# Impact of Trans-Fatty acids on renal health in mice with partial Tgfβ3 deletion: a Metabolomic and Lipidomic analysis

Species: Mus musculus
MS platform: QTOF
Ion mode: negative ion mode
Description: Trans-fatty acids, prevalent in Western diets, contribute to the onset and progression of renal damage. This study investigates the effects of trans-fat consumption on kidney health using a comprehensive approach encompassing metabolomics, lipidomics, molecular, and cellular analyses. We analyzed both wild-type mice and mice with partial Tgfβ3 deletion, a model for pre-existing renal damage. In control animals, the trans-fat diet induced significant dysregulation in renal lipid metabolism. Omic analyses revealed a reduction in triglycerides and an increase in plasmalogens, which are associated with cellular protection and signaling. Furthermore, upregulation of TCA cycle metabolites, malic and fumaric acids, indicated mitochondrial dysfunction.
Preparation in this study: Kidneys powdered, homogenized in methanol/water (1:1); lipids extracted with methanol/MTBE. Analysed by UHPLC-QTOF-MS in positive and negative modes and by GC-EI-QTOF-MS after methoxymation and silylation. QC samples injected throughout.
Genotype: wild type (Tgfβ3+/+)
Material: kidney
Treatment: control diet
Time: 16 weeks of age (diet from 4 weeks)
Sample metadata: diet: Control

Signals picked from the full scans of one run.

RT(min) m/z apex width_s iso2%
0.74 158.847 3.5e4 5 -
0.74 128.035 3.1e4 7 -
0.74 337.045 2.8e4 6 -
0.74 151.026 2.5e4 6 -
0.74 166.833 1.8e4 5 -
0.74 195.051 1.4e4 7 -
0.74 161.842 1.4e4 5 -
0.74 152.996 1.3e4 7 -
0.74 163.840 1.2e4 5 -
0.74 218.104 8.5e3 5 -
0.74 198.809 8.2e3 4 -
0.74 382.105 7.1e3 6 -
0.74 420.035 5.1e3 5 -
0.74 245.044 4.5e3 7 -
0.74 165.837 3.5e3 4 -
0.74 289.907 3.4e3 9 -
0.74 215.887 3.3e3 6 -
0.76 125.874 1.7e5 5 -
0.76 273.039 1.2e5 8 3
0.76 127.870 1.1e5 5 -
0.76 185.022 4.9e4 7 -
0.76 110.986 2.8e4 8 -
0.76 381.111 2.3e4 5 -
0.76 129.867 1.9e4 5 -
0.76 185.876 1.9e4 5 57
0.76 141.868 1.2e4 6 -
0.76 123.879 1.1e4 6 -
0.76 168.043 1.0e4 7 -
0.76 292.073 9.2e3 5 -
0.76 78.959 7.7e3 8 -
0.76 143.865 7.1e3 5 -
0.76 179.842 5.7e3 5 -
0.76 177.845 5.6e3 5 -
0.76 200.882 5.3e3 5 -
0.76 273.911 5.1e3 5 -
0.76 149.899 4.5e3 5 -
0.76 309.887 3.5e3 4 -
0.76 170.870 3.2e3 9 -
0.78 242.081 1.1e5 8 -
0.78 89.025 1.8e4 7 -
0.78 157.845 7.2e3 6 -
0.78 159.843 6.6e3 6 -
0.78 229.883 6.4e3 4 -
0.78 305.919 5.9e3 6 -
0.78 241.012 5.1e3 9 -
0.78 186.045 3.7e3 5 -
0.78 148.909 3.6e3 7 -
0.78 442.126 3.3e3 5 -
0.79 955.972 1.6e4 10 33
0.79 187.042 1.6e4 5 -
0.79 115.021 1.0e4 5 -
0.79 346.128 7.8e3 5 -
0.79 363.927 3.9e3 8 -
0.79 187.098 3.6e3 6 -
0.79 272.873 3.2e3 4 -
0.81 302.101 2.2e4 11 -
0.81 178.921 1.2e4 5 36
0.81 121.029 7.9e3 11 -
0.81 122.877 4.9e3 6 -
0.81 118.900 4.7e3 5 -
0.81 144.960 4.3e3 8 -
0.83 126.881 1.0e4 12 -
0.83 128.878 5.9e3 12 -
0.83 230.986 3.4e3 11 -
0.84 112.986 1.0e4 20 -
0.86 514.285 8.3e3 10 -
0.86 242.176 5.9e3 4 -
0.86 176.979 4.1e3 7 -
0.88 213.056 7.4e3 10 -
0.88 280.983 3.6e3 12 -
0.89 90.905 4.1e3 21 -
0.89 93.035 3.8e3 10 -
0.91 126.996 4.9e4 5 33
0.91 136.910 5.7e3 32 -
0.91 262.971 5.0e3 5 -
0.91 288.970 4.7e3 6 -
0.94 330.979 3.6e3 12 -
0.96 409.108 3.4e3 15 -
0.98 96.968 1.5e4 23 -
0.98 152.904 4.4e3 54 -
1.03 558.120 7.0e3 6 -
1.08 269.123 3.4e3 6 -
1.16 289.087 5.6e3 15 -
1.18 309.207 4.8e3 7 -
1.19 311.223 9.4e3 9 -
1.19 254.981 4.1e3 5 -
1.21 151.897 3.6e3 57 -
1.38 417.229 9.9e3 6 -
1.39 265.149 1.4e5 6 5
1.39 96.961 1.9e4 237 -
1.48 297.154 2.2e4 7 6
1.58 265.157 5.8e4 12 -
1.58 309.175 5.6e4 6 -
1.61 181.064 3.4e3 12 -
1.63 666.061 4.2e4 15 15
1.64 295.228 7.3e3 6 -
1.66 353.201 3.4e4 6 6
1.71 397.227 1.6e4 6 7
1.73 441.253 8.3e3 6 -
1.74 311.169 8.5e4 7 5
1.74 485.280 3.5e3 7 -
1.74 319.228 3.3e3 9 -
1.76 154.975 3.5e3 230 -
1.88 297.244 4.1e3 11 -
1.93 293.180 5.0e4 7 4
1.93 329.030 9.4e3 244 -
1.96 421.228 3.4e3 6 -
1.99 507.273 3.4e3 7 -
2.03 255.011 7.0e3 504 -
2.08 325.185 9.2e4 8 5
2.16 476.279 5.6e3 7 -
2.16 544.268 3.9e3 12 -
2.18 500.279 4.3e4 7 -
2.18 612.331 1.4e4 9 -
2.18 303.233 5.1e3 8 -
2.19 337.206 1.7e4 7 -
2.21 564.331 2.4e4 9 -
2.21 588.331 2.0e4 8 -
2.24 293.185 5.1e3 24 -
2.29 524.279 4.8e4 8 5
2.34 500.279 5.8e4 7 5
2.34 476.279 9.5e3 7 -
2.34 381.232 8.9e3 7 -
2.39 452.279 6.8e3 8 -
2.39 680.378 5.5e3 13 16
2.41 425.259 4.6e3 8 -
2.41 504.310 3.3e3 10 -
2.43 134.988 8.6e3 654 -
2.43 483.273 6.1e3 8 -
2.44 712.405 5.6e3 11 16
2.48 339.201 4.8e4 8 6
2.54 736.138 2.0e4 16 16
2.56 568.326 5.1e3 9 -
2.58 720.409 3.4e3 22 -
2.59 656.379 1.6e4 10 10
2.61 452.279 4.2e4 8 4
2.61 582.342 7.1e3 8 7
2.61 624.353 6.2e3 11 23
2.61 255.233 3.6e3 15 -
2.64 670.394 8.7e3 11 12
2.64 496.269 5.7e3 17 -
2.66 638.368 6.0e3 10 -
2.71 540.332 1.0e5 10 5
2.71 480.310 1.5e4 11 5
2.71 478.295 5.4e3 8 -
2.71 226.998 4.5e3 315 -
2.71 90.998 3.3e3 384 -
2.73 92.994 6.4e3 414 -
2.73 608.320 3.4e3 12 -
2.76 321.211 5.3e3 8 -
2.78 180.975 1.5e4 504 -
2.78 752.435 3.6e3 18 -
2.88 666.367 5.7e3 7 13
2.89 594.342 5.5e3 10 -
2.89 498.193 4.3e3 7 -
2.93 136.984 1.6e4 454 -
2.93 608.357 7.8e3 9 14
2.93 650.368 3.3e3 14 -
2.94 478.295 3.5e4 8 -
2.98 666.394 6.4e3 14 -
3.01 664.383 3.9e3 19 -
3.03 698.425 4.9e3 13 15
3.04 552.331 3.5e3 9 -
3.11 566.347 1.0e4 15 8
3.19 436.284 1.0e4 9 13
3.19 690.399 3.2e3 24 -
3.21 642.399 1.7e4 11 8
3.21 610.373 4.8e3 13 -
3.24 729.384 5.2e3 9 -
3.28 599.320 5.2e3 10 -
3.39 578.346 3.4e3 11 -
3.41 526.352 8.7e3 16 -
3.41 178.978 8.1e3 725 -
3.48 480.310 7.0e3 9 -
3.51 806.217 3.7e3 18 26
3.53 652.384 6.1e3 25 21
3.54 462.300 7.2e3 9 -
3.59 594.342 6.0e3 11 -
3.68 500.208 6.0e3 8 10
3.69 654.366 4.9e3 13 -
3.71 622.338 3.3e3 12 -
3.73 596.357 6.9e3 11 -
3.79 610.373 2.5e4 10 8
3.79 327.233 9.3e3 9 -
3.79 578.347 4.7e3 10 -
3.81 480.311 7.0e4 10 4
3.81 666.399 8.1e3 13 -
3.81 684.410 4.3e3 14 17
3.81 283.265 3.7e3 13 -
3.83 524.300 3.1e4 18 7
3.88 698.425 4.4e3 14 15
3.89 303.233 1.0e4 9 -
3.89 415.209 3.4e3 8 -
3.89 279.233 3.3e3 9 -
3.96 568.363 3.5e4 17 7
3.96 508.341 4.9e3 17 -
4.29 620.357 7.3e3 17 13
4.29 606.377 3.5e3 12 -
4.39 389.213 3.9e3 9 -
4.41 391.209 8.3e3 10 -
